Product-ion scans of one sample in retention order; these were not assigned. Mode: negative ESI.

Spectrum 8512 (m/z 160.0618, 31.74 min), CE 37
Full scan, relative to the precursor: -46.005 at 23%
{"msms": [[59.0138, 100.0], [61.9883, 87.6], [70.9455, 69.3], [70.9496, 33.8], [100.9836, 13.5], [131.9841, 14.7]]}

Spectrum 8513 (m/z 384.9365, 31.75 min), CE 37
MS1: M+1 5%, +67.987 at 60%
{"msms": [[74.7060, 9.8], [97.1905, 10.7], [110.6169, 9.6], [112.9855, 100.0], [125.6350, 11.9], [135.5206, 9.3], [143.9280, 11.0], [159.2715, 11.5], [266.6417, 10.4]]}

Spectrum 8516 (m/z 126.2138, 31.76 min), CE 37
{"msms": [[57.7715, 61.6], [58.3612, 62.7], [67.5288, 55.0], [67.9183, 55.5], [72.2700, 100.0], [81.4928, 58.0], [100.8871, 58.0], [120.2964, 68.3], [122.1658, 63.2], [126.2133, 55.5]]}

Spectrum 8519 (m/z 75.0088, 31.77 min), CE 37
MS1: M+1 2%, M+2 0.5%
{"msms": [[72.9931, 6.4], [75.0088, 100.0]]}

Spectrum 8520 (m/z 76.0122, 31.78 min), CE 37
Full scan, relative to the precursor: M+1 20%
{"msms": [[51.7312, 9.4], [51.9590, 9.6], [56.4392, 10.6], [66.2313, 12.5], [76.0122, 100.0]]}

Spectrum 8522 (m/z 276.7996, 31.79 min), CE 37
{"msms": [[71.2708, 2.3], [126.9051, 100.0], [276.7999, 75.2]]}

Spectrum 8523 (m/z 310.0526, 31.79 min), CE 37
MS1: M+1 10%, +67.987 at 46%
{"msms": [[102.0563, 96.4], [118.1307, 19.6], [126.9055, 32.9], [131.8829, 21.7], [170.0444, 100.0], [174.0784, 35.4], [183.7936, 22.5], [242.8574, 24.6]]}

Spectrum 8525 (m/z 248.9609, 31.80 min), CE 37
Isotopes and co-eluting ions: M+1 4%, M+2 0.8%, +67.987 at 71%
{"msms": [[98.9495, 74.6], [112.9860, 100.0], [126.9056, 9.3], [134.1232, 6.7], [245.1296, 6.2]]}

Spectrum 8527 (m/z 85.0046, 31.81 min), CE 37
{"msms": [[61.4682, 20.1], [62.7184, 20.0], [74.9439, 19.8], [77.6248, 24.8], [85.0045, 100.0]]}

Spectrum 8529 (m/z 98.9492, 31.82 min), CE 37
{"msms": [[82.9543, 4.5], [98.9493, 100.0]]}

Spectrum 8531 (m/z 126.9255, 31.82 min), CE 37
{"msms": [[126.9053, 100.0], [127.0495, 0.5]]}

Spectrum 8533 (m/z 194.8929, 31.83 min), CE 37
{"msms": [[126.9053, 100.0], [194.8930, 3.4]]}

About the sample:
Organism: Mus musculus
Acquired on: Thermo Q Exactive Plus Orbitrap
Preparation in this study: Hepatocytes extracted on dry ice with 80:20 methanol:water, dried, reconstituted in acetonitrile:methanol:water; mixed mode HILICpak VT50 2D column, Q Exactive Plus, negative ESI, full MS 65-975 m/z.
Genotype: GLS2 knockout
Material: primary hepatocytes
Treatment: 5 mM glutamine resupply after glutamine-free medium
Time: 60 min after glutamine
Run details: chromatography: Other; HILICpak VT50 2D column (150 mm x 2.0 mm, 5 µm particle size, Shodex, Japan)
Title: GLS2KO vs WT mouse hepatocytes
